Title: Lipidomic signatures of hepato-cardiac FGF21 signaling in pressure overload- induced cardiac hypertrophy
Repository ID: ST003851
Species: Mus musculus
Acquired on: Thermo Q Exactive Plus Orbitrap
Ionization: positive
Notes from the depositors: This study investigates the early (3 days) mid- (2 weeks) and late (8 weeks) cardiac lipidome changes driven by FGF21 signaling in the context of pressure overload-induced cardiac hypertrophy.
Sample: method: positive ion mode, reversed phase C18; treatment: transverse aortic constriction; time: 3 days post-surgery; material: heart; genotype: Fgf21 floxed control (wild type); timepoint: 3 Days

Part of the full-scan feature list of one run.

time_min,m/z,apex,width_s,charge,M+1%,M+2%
14.19,794.6869,1.3e6,5,-,-,-
14.19,802.6332,1.3e6,7,1,47,12
14.19,824.6142,1.7e5,5,-,-,-
14.22,852.6482,1.6e6,4,1,53,13
14.22,874.6299,2.4e5,4,-,-,-
14.22,878.6640,2.1e5,4,-,-,-
14.22,164.1070,6.8e4,28,-,-,-
14.23,692.6672,1.1e6,4,1,48,10
14.23,707.7030,1.0e6,4,1,46,-
14.23,763.7290,2.4e5,9,1,47,-
14.23,156.1382,1.1e5,265,-,-,-
14.25,818.7200,1.2e6,6,1,27,-
14.25,892.6770,1.7e5,9,1,50,-
14.25,764.5245,1.3e5,7,-,-,-
14.25,573.4405,8.3e4,66,-,-,-
14.27,840.7014,1.4e5,6,-,-,-
14.28,239.2246,2.0e5,33,-,-,-
14.28,656.5829,1.7e5,6,-,-,-
14.28,227.2061,1.5e5,32,-,-,-
14.28,698.6299,1.2e5,5,-,-,-
14.30,828.6489,9.1e5,5,1,50,-
14.30,225.2091,4.2e5,33,-,-,-
14.30,850.6304,1.9e5,5,-,-,-
14.30,600.4690,7.2e4,36,-,-,-
14.30,238.2124,7.0e4,25,-,-,-
14.32,650.6464,1.0e6,3,1,52,-
14.32,682.5991,4.5e5,4,1,43,-
14.32,851.6983,3.5e5,8,1,54,-
14.32,906.2605,2.3e5,4,-,-,-
14.32,252.2280,7.8e4,28,-,-,-
14.34,708.6150,4.0e5,4,1,48,-
14.34,882.7093,2.8e5,5,1,61,28
14.34,832.6797,2.3e5,12,1,50,-
14.34,868.6944,1.8e5,5,-,-,-
14.34,750.6618,1.8e5,4,-,-,-
14.34,846.6387,1.7e5,5,-,-,-
14.35,624.6303,1.2e6,4,1,42,-
14.35,358.2585,1.2e5,122,-,-,-
14.35,734.6302,1.2e5,4,-,-,-
14.37,858.6952,2.9e5,11,1,54,-
14.37,337.2730,7.4e4,10,-,-,-
14.38,662.6453,9.5e5,4,-,-,-
14.38,644.6343,4.6e5,10,1,44,-
14.38,1033.7450,2.2e5,4,-,-,-
14.38,1070.8375,1.5e5,4,-,-,-
14.38,1112.8843,1.2e5,4,-,-,-
14.38,241.2217,7.3e4,21,-,-,-
14.40,668.6556,1.1e6,5,1,43,-
14.40,577.5195,5.7e5,8,1,39,-
14.40,1028.7897,4.1e5,6,1,67,100
14.40,816.6504,1.8e5,24,1,69,-
14.40,684.6292,1.1e5,11,-,-,-
14.40,330.2275,9.5e4,76,-,-,-
14.40,302.1957,9.3e4,106,-,-,-
14.40,386.2898,9.2e4,74,-,-,-
14.40,298.3465,7.3e4,31,-,-,-
14.41,694.6829,1.5e6,4,1,48,-
14.41,680.6669,8.2e5,4,-,-,-
14.41,786.6378,4.4e5,6,1,47,-
14.41,709.7187,4.0e5,4,-,-,-
14.41,854.6637,3.0e5,5,-,-,-
14.41,826.7118,2.7e5,7,1,65,-
14.41,760.6213,2.4e5,6,-,-,-
14.41,282.2787,2.2e5,8,-,-,-
14.41,1117.8886,2.1e5,6,-,-,-
14.41,416.3003,1.5e5,90,-,-,-
14.41,721.7188,8.5e4,7,-,-,-
14.41,634.4529,8.4e4,80,-,-,-
14.41,486.3430,8.1e4,33,-,-,-
14.41,408.2593,6.9e4,29,-,-,-
14.45,835.5998,1.3e6,6,-,-,-
14.45,795.6294,1.2e6,5,1,54,-
14.45,812.6576,1.2e6,6,-,-,-
14.45,841.6803,9.5e5,6,-,-,-
14.45,624.6289,8.5e5,6,1,47,-
14.45,197.0795,4.7e5,6,-,-,-
14.45,830.6994,4.7e5,11,1,54,-
14.45,856.7171,4.1e5,6,1,59,-
14.45,778.5902,3.2e5,6,-,-,-
14.45,651.5348,3.0e5,7,-,-,-
14.45,434.3110,1.7e5,60,-,-,-
14.45,392.2638,1.7e5,76,-,-,-
14.45,394.2796,1.4e5,65,-,-,-
14.45,474.3426,1.3e5,39,-,-,-
14.45,603.5348,1.3e5,7,-,-,-
14.45,196.1331,1.2e5,216,-,-,-
14.45,334.2214,1.2e5,74,-,-,-
14.45,372.2740,1.2e5,108,-,-,-
14.45,402.2482,1.2e5,134,-,-,-
14.45,180.1018,1.1e5,132,-,-,-
14.45,348.3255,1.1e5,139,-,-,-
14.45,346.2584,1.0e5,63,-,-,-
14.45,516.3533,9.5e4,34,-,-,-
14.45,472.3270,9.5e4,54,-,-,-
14.45,416.2147,9.4e4,37,-,-,-
14.45,414.2848,9.0e4,61,-,-,-
14.45,414.3212,8.5e4,43,-,-,-
14.45,172.1524,8.3e4,36,-,-,-
14.45,228.1048,7.6e4,14,-,-,-
14.45,166.0862,7.6e4,12,-,-,-
14.45,372.3106,7.5e4,30,-,-,-
14.45,212.1281,7.4e4,21,-,-,-
14.45,480.3169,7.3e4,18,-,-,-
14.45,562.3587,7.3e4,21,-,-,-
14.45,350.2533,6.9e4,25,-,-,-
14.48,663.6485,4.2e5,10,1,23,-
14.48,804.6852,3.4e5,11,1,59,-
14.48,444.2954,1.2e5,74,-,-,-
14.48,529.4401,1.2e5,29,-,-,-
14.48,763.7655,1.1e5,9,-,-,-
14.48,408.2953,1.1e5,90,-,-,-
14.48,274.1645,8.7e4,202,-,-,-
14.48,372.2377,7.6e4,63,-,-,-
14.48,885.7144,7.2e4,7,-,-,-
14.50,788.6534,2.2e5,5,1,55,-
14.50,320.2063,1.3e5,109,-,-,-
14.52,695.5042,1.3e6,7,1,50,12
14.52,642.6037,2.3e5,4,-,-,-
14.52,846.2930,1.6e5,4,-,-,-
14.52,831.7303,8.9e4,4,-,-,-
14.52,316.2114,8.4e4,74,-,-,-
14.52,842.6635,7.3e4,11,-,-,-
14.53,348.2376,1.4e5,203,-,-,-
14.53,880.6795,1.2e5,4,-,-,-
14.53,668.6191,9.3e4,5,-,-,-
14.55,812.6974,1.2e5,8,-,-,-
14.55,854.7452,8.5e4,8,-,-,-
14.55,227.1752,8.3e4,74,-,-,-
14.57,211.1935,3.7e5,30,-,-,-
14.57,213.1905,1.3e5,31,-,-,-
14.58,843.7318,9.0e5,12,1,53,15
14.58,400.2690,1.1e5,107,-,-,-
14.58,868.6778,9.1e4,4,-,-,-
14.58,800.6470,8.3e4,5,-,-,-
14.59,638.6457,6.0e5,8,-,-,-
14.59,894.6937,1.0e5,4,-,-,-
14.59,370.2584,9.2e4,86,-,-,-
14.59,380.2640,7.7e4,39,-,-,-
14.61,608.6347,6.3e5,4,-,-,-
14.61,654.6220,2.3e5,3,-,-,-
14.61,176.1280,1.2e5,173,-,-,-
14.63,846.6950,1.4e6,13,1,53,14
14.63,676.6600,4.9e5,10,1,53,-
14.63,1101.8937,1.8e5,5,1,68,-
14.63,814.6884,1.6e5,10,-,-,-
14.63,922.7263,1.4e5,7,1,56,-
14.63,251.1963,1.3e5,29,-,-,-
14.63,1073.8642,1.2e5,5,-,-,-
14.63,422.2748,1.1e5,72,-,-,-
14.63,502.3370,9.3e4,74,-,-,-
14.63,432.3320,7.7e4,28,-,-,-
14.63,169.1335,6.6e4,50,-,-,-
14.64,672.6260,6.1e5,4,1,48,-
14.64,1495.9625,5.7e5,6,1,75,-
14.64,792.5537,2.9e5,9,1,48,-
14.64,840.7280,2.7e5,7,-,-,-
14.64,682.6706,2.4e5,6,-,-,-
14.64,378.2482,1.5e5,76,-,-,-
14.64,362.2167,1.5e5,204,-,-,-
14.64,764.5236,1.4e5,7,-,-,-
14.64,416.2640,1.4e5,80,-,-,-
14.64,386.2534,1.2e5,76,-,-,-
14.64,420.2588,1.2e5,93,-,-,-
14.64,1486.9749,1.2e5,6,1,96,-
14.64,430.2798,1.1e5,42,-,-,-
14.64,227.1275,9.7e4,109,-,-,-
14.64,492.3166,9.7e4,36,-,-,-
14.64,444.3318,9.3e4,58,-,-,-
14.64,811.6046,9.1e4,13,-,-,-
14.64,458.3475,9.0e4,123,-,-,-
14.64,334.1852,8.3e4,67,-,-,-
14.64,534.3277,8.1e4,12,-,-,-
14.64,297.2421,7.9e4,60,-,-,-
14.64,388.2327,7.7e4,56,-,-,-
14.68,800.7162,6.5e5,13,1,51,-
14.68,758.6686,4.4e5,12,-,-,-
14.68,577.5189,4.3e5,7,-,-,-
14.68,684.6133,2.4e5,26,1,43,-
14.68,744.6531,2.4e5,12,-,-,-
14.68,732.6170,2.2e5,17,-,-,-
14.68,168.1018,1.1e5,88,-,-,-
14.68,488.3957,9.3e4,32,-,-,-
14.68,759.5729,8.5e4,16,-,-,-
14.68,392.2871,8.2e4,53,-,-,-
14.68,378.2119,6.9e4,47,-,-,-
14.71,515.4242,2.9e5,45,1,38,-
14.71,450.3060,1.3e5,107,-,-,-
14.71,726.6611,1.0e5,10,-,-,-
14.71,330.2636,8.2e4,315,-,-,-
14.71,418.3161,8.2e4,36,-,-,-
14.71,182.1903,7.8e4,63,-,-,-
14.71,476.2853,7.4e4,20,-,-,-
14.71,546.3638,7.0e4,36,-,-,-
14.71,492.3532,6.9e4,32,-,-,-
14.71,374.2897,6.5e4,35,-,-,-
14.75,310.3098,2.1e5,29,-,-,-
14.75,571.4721,1.9e5,24,-,-,-
14.75,888.7073,1.5e5,14,-,-,-
14.78,1471.9613,1.7e6,10,-,-,-
14.78,1488.9881,1.5e6,12,1,97,-
14.78,621.4877,8.9e5,18,1,41,-
14.78,169.0856,7.7e5,10,-,-,-
14.78,388.2552,6.6e5,6,-,-,-
14.78,1462.9715,5.5e5,8,1,60,-
14.78,590.4277,4.7e5,6,-,-,-
14.78,1058.8125,4.1e5,10,-,-,-
14.78,1445.9448,3.9e5,6,1,91,-
14.78,898.7275,3.4e5,17,1,55,-
14.78,884.7156,2.9e5,12,-,-,-
14.78,697.5206,2.6e5,8,-,-,-
14.78,1438.9722,2.5e5,10,1,133,-
14.78,228.1955,2.3e5,113,-,-,-
14.78,448.3266,1.7e5,65,-,-,-
14.78,332.2064,1.7e5,140,-,-,-
14.78,520.3481,1.6e5,41,-,-,-
14.78,478.3370,1.6e5,18,-,-,-
14.78,244.1903,1.6e5,19,-,-,-
14.78,342.2270,1.5e5,82,-,-,-
14.78,267.1585,1.5e5,42,-,-,-
14.78,418.2432,1.4e5,35,-,-,-
14.81,415.2113,4.7e5,260,-,-,-
14.81,612.5570,4.2e5,10,-,-,-
14.81,195.1225,2.5e5,10,-,-,-
14.81,239.1271,1.7e5,18,-,-,-
14.85,650.5107,1.1e6,8,-,-,-
14.85,665.5132,4.3e5,10,1,41,-
14.85,881.4721,2.5e5,17,-,-,-
14.85,181.1222,9.1e4,24,-,-,-
14.88,627.5248,7.6e5,8,-,-,-
14.88,682.5398,2.7e5,31,-,-,-
14.88,860.7089,1.8e5,16,-,-,-
14.88,886.7255,1.6e5,12,-,-,-
14.88,761.5882,1.6e5,51,-,-,-
14.88,766.5372,9.3e4,27,-,-,-
14.92,864.7068,7.6e5,15,-,-,-
14.92,914.7227,5.5e5,6,-,-,-
14.92,794.6442,4.0e5,8,-,-,-
14.92,813.6836,3.8e5,28,-,-,-
14.92,789.6755,1.8e5,15,-,-,-
14.92,473.3769,1.3e5,38,-,-,-
14.92,436.2904,9.1e4,70,-,-,-
14.92,830.5683,8.3e4,13,-,-,-
14.95,1414.9730,1.0e6,8,1,81,-
14.95,547.4716,8.3e5,8,-,-,-
14.95,1484.0361,3.4e5,8,-,-,-
14.95,179.1065,1.2e5,143,-,-,-
14.95,404.3003,1.1e5,90,-,-,-
14.95,492.3157,1.0e5,25,-,-,-
14.95,386.2528,9.8e4,8,-,-,-
14.98,1042.7839,9.3e5,8,-,-,-
14.98,1008.8017,7.4e5,6,-,-,-
14.98,833.4717,4.5e5,10,1,45,-
14.98,577.5187,3.9e5,8,-,-,-
14.98,1007.7798,2.9e5,8,-,-,-
14.98,832.7150,1.2e5,10,-,-,-
14.98,759.5720,1.0e5,21,-,-,-
15.02,337.2726,1.5e6,13,1,24,-
15.02,617.5121,1.4e6,8,1,46,-
15.02,890.7218,1.3e6,8,1,61,74
15.02,369.3504,7.2e5,8,-,-,-
15.02,1497.0375,7.0e5,8,-,-,-
15.02,850.4982,2.6e5,8,-,-,-
15.02,932.7698,2.5e5,8,-,-,-
15.02,419.3150,2.0e5,170,-,-,-
15.02,290.1590,1.5e5,43,-,-,-
15.02,546.4000,1.3e5,128,-,-,-
15.02,460.2682,1.1e5,21,-,-,-
15.02,392.2272,1.0e5,43,-,-,-
15.02,839.6963,9.6e4,17,-,-,-
15.02,336.2005,9.5e4,15,-,-,-
15.05,865.7083,6.7e5,9,-,-,-
15.05,634.5395,5.7e5,30,1,44,-
15.05,874.7254,4.3e5,13,1,64,-
15.05,712.6445,3.2e5,13,1,51,-
15.05,900.7407,2.2e5,13,1,58,-
15.05,917.7192,2.1e5,13,-,-,-
15.05,906.7539,2.0e5,12,-,-,-
15.05,343.2946,9.9e4,23,-,-,-
15.05,297.2416,8.6e4,13,-,-,-
15.08,197.0804,1.5e6,7,-,-,-
15.08,1026.8471,9.9e5,5,1,62,-
15.08,678.6752,9.7e5,5,-,-,-
15.08,983.7819,6.1e5,7,-,-,-
15.08,738.6599,2.6e5,7,-,-,-
15.08,754.6488,1.9e5,13,-,-,-
15.08,226.1798,1.8e5,124,-,-,-
15.08,634.4519,9.0e4,15,-,-,-
15.08,432.2793,7.9e4,13,-,-,-
15.10,764.6756,9.6e5,7,-,-,-
15.10,1033.7949,8.3e5,9,-,-,-
15.10,587.5034,4.9e5,7,-,-,-
15.10,675.5349,4.5e5,9,1,53,-
15.10,793.2411,4.1e5,5,3,189,-
15.10,1438.9810,2.4e5,7,-,-,-
15.10,195.1378,1.2e5,109,-,-,-
15.10,790.5734,1.1e5,9,-,-,-
15.10,153.0908,1.0e5,144,-,-,-
15.10,176.1278,1.0e5,17,-,-,-
15.13,790.6917,1.1e6,9,1,52,-
15.13,673.5181,1.0e6,9,-,-,-
15.13,651.5352,5.8e5,9,1,50,-
15.13,832.7377,2.5e5,11,-,-,-
15.13,474.3059,1.2e5,65,-,-,-
15.13,432.2377,9.0e4,64,-,-,-
15.13,284.3303,8.9e4,21,-,-,-
15.17,1416.9887,1.1e6,6,1,84,-
15.17,858.7542,1.1e6,6,-,-,-
15.17,547.4717,8.1e5,9,1,38,-
15.17,958.7859,7.4e5,11,1,72,-
15.17,1399.9633,6.0e5,6,-,-,-
15.17,677.5503,2.2e5,15,-,-,-
15.17,502.4108,1.3e5,13,-,-,-
15.17,366.2478,1.2e5,15,-,-,-
15.17,334.2213,1.0e5,23,-,-,-
15.17,488.3951,1.0e5,19,-,-,-
15.20,576.5063,1.3e6,11,-,-,-
15.20,954.7534,5.1e5,6,-,-,-
15.20,811.6037,1.4e5,26,-,-,-
15.20,556.4416,1.1e5,25,-,-,-
15.24,866.7227,1.7e6,13,1,71,81
15.24,1064.8622,1.6e6,11,1,91,-
15.24,1052.8630,1.5e6,8,-,-,-
15.24,1009.7955,9.7e5,15,-,-,-
15.24,1023.8182,9.6e5,13,-,-,-
15.24,854.7225,9.0e5,6,-,-,-
15.24,884.7699,8.8e5,8,1,57,-
15.24,1044.7998,8.4e5,8,1,84,-
15.24,1078.8745,6.5e5,13,1,89,-
15.24,339.2884,4.8e5,13,-,-,-
15.24,930.7538,4.7e5,11,-,-,-
15.24,1050.8456,4.7e5,34,-,-,-
15.24,618.5160,4.0e5,8,-,-,-
15.24,619.5291,3.5e5,21,-,-,-
15.24,980.7692,3.5e5,11,-,-,-
15.24,904.7383,3.2e5,13,-,-,-
15.24,648.4611,1.5e5,13,-,-,-
15.24,211.1324,1.1e5,25,-,-,-
15.24,458.3109,9.4e4,111,-,-,-
15.27,942.7296,1.2e6,6,1,69,-
15.27,952.8308,9.4e5,6,-,-,-
15.27,977.8348,7.4e5,11,-,-,-
15.27,183.1014,1.4e5,92,-,-,-
15.27,334.1850,1.3e5,28,-,-,-
15.27,488.3216,1.0e5,92,-,-,-
15.27,168.1016,1.0e5,28,-,-,-
15.27,227.1272,9.6e4,28,-,-,-
15.31,1020.8003,1.7e6,13,1,80,-
15.31,924.7951,1.1e6,10,-,-,-
15.31,951.8193,9.7e5,17,-,-,-
15.31,653.5505,1.9e5,15,-,-,-
15.34,1002.8464,9.5e5,21,1,74,-
15.34,1200.8924,5.8e5,8,1,80,-
15.34,831.7267,1.7e5,17,-,-,-
15.38,936.7791,1.5e6,10,-,-,-
15.38,399.2520,1.0e6,6,-,-,-
15.38,1037.8353,9.9e5,8,-,-,-
15.38,1484.0377,6.6e5,12,-,-,-
15.38,1078.8788,6.1e5,6,-,-,-
15.38,615.5340,5.4e5,8,-,-,-
15.38,956.7690,4.8e5,13,1,92,-
15.38,1046.8150,4.4e5,15,1,93,-
15.38,1226.9078,4.2e5,10,1,71,-
15.38,275.2768,1.5e5,77,-,-,-
15.41,910.7557,1.6e6,8,-,-,-
15.41,1419.0040,7.2e5,8,1,77,-
15.41,740.6755,5.0e5,10,-,-,-
15.41,1401.9778,4.4e5,8,-,-,-
15.41,549.4871,3.8e5,10,-,-,-
15.45,920.1947,1.2e6,6,1,65,-
15.45,856.7388,1.0e6,12,-,-,-
15.45,385.2727,4.1e5,12,-,-,-
15.45,1487.0612,3.3e5,21,-,-,-
15.45,1042.8182,2.5e5,10,-,-,-
15.48,860.7700,1.3e6,6,-,-,-
15.48,988.8039,6.7e5,17,-,-,-
15.48,1066.8777,6.5e5,12,1,68,-
15.48,636.5560,2.4e5,33,-,-,-
15.52,996.7742,1.6e6,8,1,69,-
15.52,1054.8782,1.5e6,10,1,90,-
15.52,830.7232,4.3e5,17,-,-,-
15.52,246.2423,1.1e5,75,-,-,-
15.55,754.6915,2.4e5,13,-,-,-
15.55,550.6280,1.2e5,31,-,-,-
15.58,910.7844,1.4e6,8,1,83,73
15.58,994.8414,1.1e6,6,1,84,-
15.58,880.7459,7.8e5,6,-,-,-
15.58,983.8721,7.8e5,6,-,-,-
15.58,615.5340,5.2e5,10,-,-,-
15.58,1485.0498,4.6e5,17,1,73,-
15.58,284.3304,1.1e5,27,-,-,-
15.62,951.7395,1.7e6,13,1,63,-
15.62,988.8076,1.5e6,6,-,-,-
15.62,1018.8460,8.2e5,15,-,-,-
15.62,1056.8342,6.7e5,13,1,68,-
15.62,502.3163,6.3e5,250,-,-,-
15.62,1030.8517,5.9e5,13,-,-,-
15.62,496.4201,1.7e5,15,-,-,-
15.62,404.2999,1.6e5,15,-,-,-
15.62,386.2893,1.5e5,33,-,-,-
15.62,352.3049,1.5e5,46,-,-,-
